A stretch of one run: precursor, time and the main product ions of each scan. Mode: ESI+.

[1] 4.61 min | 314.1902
M/Z & intensity \\
314.189 & 100 \\
312.032 & 3 \\
310.041 & 3 \\
297.185 & 4 \\
296.186 & 12 \\
294.017 & 3 \\
287.934 & 3 \\
285.189 & 6 \\
284.189 & 16 \\
280.141 & 5 \\
268.195 & 3 \\
262.984 & 3 \\
230.131 & 2 \\
210.840 & 2 \\
188.986 & 2 \\
187.987 & 2 \\
174.971 & 4 \\
165.056 & 4 \\
141.938 & 3 \\
116.024 & 3 \\
102.923 & 3 \\
84.044 & 3 \\

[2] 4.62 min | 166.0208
M/Z & intensity \\
166.022 & 31 \\
148.998 & 5 \\
120.030 & 100 \\
103.012 & 5 \\
84.921 & 12 \\

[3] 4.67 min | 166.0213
M/Z & intensity \\
166.019 & 17 \\
149.003 & 5 \\
143.937 & 10 \\
130.990 & 4 \\
128.938 & 4 \\
121.035 & 11 \\
120.031 & 100 \\
104.016 & 4 \\
103.014 & 9 \\
84.921 & 14 \\
84.905 & 4 \\

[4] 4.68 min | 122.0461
M/Z & intensity \\
122.045 & 27 \\
106.024 & 12 \\
105.025 & 100 \\

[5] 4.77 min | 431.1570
M/Z & intensity \\
414.155 & 12 \\
413.194 & 11 \\
413.156 & 70 \\
395.142 & 15 \\
327.157 & 17 \\
326.152 & 100 \\
308.185 & 13 \\
308.147 & 28 \\
298.166 & 51 \\
290.793 & 10 \\
280.161 & 26 \\
251.143 & 38 \\
233.142 & 10 \\
224.115 & 10 \\
218.914 & 9 \\
163.009 & 55 \\
145.003 & 77 \\
115.987 & 19 \\
106.005 & 65 \\
97.062 & 9 \\
87.999 & 13 \\
85.062 & 11 \\

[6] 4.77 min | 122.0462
M/Z & intensity \\
122.046 & 15 \\
106.028 & 15 \\
105.026 & 100 \\
79.017 & 10 \\

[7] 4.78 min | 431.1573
M/Z & intensity \\
429.026 & 15 \\
416.213 & 11 \\
414.153 & 19 \\
413.159 & 47 \\
396.157 & 17 \\
395.151 & 33 \\
387.354 & 13 \\
327.148 & 16 \\
326.151 & 100 \\
319.129 & 11 \\
308.148 & 11 \\
298.167 & 21 \\
280.167 & 56 \\
263.034 & 11 \\
251.144 & 16 \\
234.966 & 12 \\
206.952 & 12 \\
163.009 & 61 \\
145.003 & 48 \\
115.984 & 19 \\
112.033 & 11 \\
106.004 & 90 \\

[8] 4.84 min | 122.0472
M/Z & intensity \\
122.048 & 43 \\
106.027 & 6 \\
105.026 & 100 \\
103.012 & 10 \\

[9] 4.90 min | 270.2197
M/Z & intensity \\
270.218 & 100 \\
268.065 & 15 \\
249.998 & 13 \\
249.933 & 8 \\
226.032 & 10 \\
215.969 & 12 \\
212.873 & 7 \\
210.911 & 5 \\
204.951 & 7 \\
203.932 & 11 \\
192.805 & 6 \\
188.870 & 10 \\
188.026 & 5 \\
161.946 & 8 \\
155.115 & 9 \\
152.940 & 7 \\
148.908 & 9 \\
142.887 & 13 \\
137.005 & 6 \\
115.916 & 11 \\
85.066 & 11 \\
81.035 & 14 \\

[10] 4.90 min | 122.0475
M/Z & intensity \\
122.048 & 55 \\
106.027 & 15 \\
105.026 & 100 \\
104.998 & 9 \\

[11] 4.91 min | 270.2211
M/Z & intensity \\
270.219 & 100 \\
260.900 & 7 \\
256.878 & 6 \\
252.741 & 7 \\
236.927 & 8 \\
228.079 & 9 \\
212.923 & 7 \\
212.780 & 7 \\
212.160 & 6 \\
211.873 & 10 \\
174.952 & 6 \\
140.011 & 5 \\
139.029 & 7 \\
127.036 & 6 \\
116.023 & 11 \\
112.949 & 10 \\

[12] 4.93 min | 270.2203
M/Z & intensity \\
270.218 & 100 \\
257.996 & 10 \\
248.005 & 12 \\
246.930 & 7 \\
245.937 & 8 \\
241.951 & 7 \\
239.963 & 9 \\
221.925 & 12 \\
219.043 & 6 \\
211.066 & 8 \\
207.136 & 7 \\
200.928 & 14 \\
192.933 & 8 \\
190.888 & 6 \\
166.957 & 7 \\
166.002 & 7 \\
137.079 & 7 \\
132.936 & 6 \\
91.021 & 8 \\
90.899 & 11 \\
86.937 & 7 \\
86.057 & 8 \\

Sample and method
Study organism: Homo sapiens
MS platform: maXis
Preparation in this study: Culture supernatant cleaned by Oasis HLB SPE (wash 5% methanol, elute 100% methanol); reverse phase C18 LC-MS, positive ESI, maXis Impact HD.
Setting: aerobic
Strain: Bacteroides sp. 3 1 19
Medium: tryptic soy broth
Material: culture supernatant
Extract: SPE, 100% methanol elution
Method: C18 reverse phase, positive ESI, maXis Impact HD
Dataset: HMP cultures full set
Keywords: bacteria, cultures, gut
